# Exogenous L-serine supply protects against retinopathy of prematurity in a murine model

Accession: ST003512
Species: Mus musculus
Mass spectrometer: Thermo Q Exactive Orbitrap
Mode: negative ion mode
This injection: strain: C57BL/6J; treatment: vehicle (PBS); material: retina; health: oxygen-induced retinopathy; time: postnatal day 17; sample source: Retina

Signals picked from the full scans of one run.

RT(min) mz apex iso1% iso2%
6.07 629.138 1.4e4 - -
6.07 905.953 1.4e4 - -
6.07 132.030 1.4e4 - -
6.07 279.618 1.4e4 - -
6.07 157.286 1.2e4 - -
6.09 115.039 7.4e4 - -
6.09 96.008 3.5e4 - -
6.09 108.044 2.0e4 - -
6.09 110.071 1.8e4 - -
6.09 294.110 1.8e4 - -
6.09 279.110 1.7e4 - -
6.09 121.028 1.6e4 - -
6.09 88.473 1.5e4 - -
6.09 83.037 1.4e4 - -
6.09 69.904 1.2e4 - -
6.11 121.027 1.7e4 - -
6.11 78.371 1.6e4 - -
6.11 574.270 1.4e4 - -
6.13 111.038 1.5e4 - -
6.13 153.065 1.4e4 - -
6.16 79.956 2.3e4 - -
6.16 167.015 1.7e4 - -
6.18 107.015 4.6e4 - -
6.18 157.285 1.3e4 - -
6.18 276.099 1.2e4 - -
6.20 101.059 7.1e4 - -
6.20 122.023 3.7e4 - -
6.20 792.538 1.2e4 - -
6.22 326.055 1.8e4 - -
6.22 196.077 1.6e4 - -
6.22 709.015 1.5e4 - -
6.24 155.008 6.4e4 - -
6.24 124.006 3.6e4 - -
6.24 198.031 1.7e4 - -
6.24 69.905 1.7e4 - -
6.24 167.015 1.5e4 - -
6.24 73.028 1.5e4 - -
6.24 197.026 1.2e4 - -
6.26 106.059 9.7e4 - -
6.26 135.030 5.5e4 - -
6.26 165.978 3.6e4 - -
6.26 249.006 1.9e4 - -
6.26 83.010 1.5e4 - -
6.26 79.956 1.4e4 - -
6.26 135.018 1.2e4 - -
6.28 189.040 1.3e4 - -
6.28 236.093 1.3e4 - -
6.28 96.019 1.2e4 - -
6.30 232.923 6.4e4 - -
6.30 134.054 2.5e4 - -
6.30 312.998 2.0e4 - -
6.30 174.953 2.0e4 - -
6.30 292.890 1.9e4 - -
6.30 155.945 1.4e4 - -
6.30 187.107 1.3e4 - -
6.30 118.992 1.2e4 - -
6.32 210.043 2.5e4 - -
6.32 203.867 1.6e4 - -
6.32 291.110 1.2e4 - -
6.36 204.999 4.1e4 - -
6.36 94.996 2.5e4 - -
6.36 137.026 1.5e4 - -
6.36 83.038 1.2e4 - -
6.36 271.130 1.2e4 - -
6.38 150.996 1.2e4 - -
6.40 88.039 7.7e4 - -
6.44 437.212 7.2e4 - -
6.44 146.081 5.6e4 - -
6.44 392.068 5.6e4 - -
6.44 281.098 4.3e4 - -
6.44 140.985 3.6e4 - -
6.44 136.006 1.9e4 - -
6.44 322.076 1.6e4 - -
6.44 544.293 1.4e4 - -
6.44 530.277 1.4e4 - -
6.51 180.032 6.5e4 - -
6.51 240.084 3.1e4 - -
6.51 214.831 1.7e4 - -
6.53 220.106 2.5e4 - -
6.53 218.043 2.4e4 - -
6.53 218.162 1.3e4 - -
6.53 147.074 1.3e4 - -
6.55 135.030 4.5e4 - -
6.55 227.092 1.5e4 - -
6.55 129.032 1.3e4 - -
6.59 106.059 1.1e5 - -
6.59 218.160 3.0e4 - -
6.59 94.996 2.9e4 - -
6.59 125.897 2.1e4 - -
6.62 135.030 5.1e4 - -
6.62 73.028 2.7e4 - -
6.62 250.038 2.6e4 - -
6.62 245.065 1.6e4 - -
6.62 217.091 1.2e4 - -
6.64 164.056 5.0e4 - -
6.64 181.050 2.4e4 - -
6.64 202.108 1.5e4 - -
6.64 185.057 1.4e4 - -
6.64 122.023 1.3e4 - -
6.66 110.998 3.0e4 - -
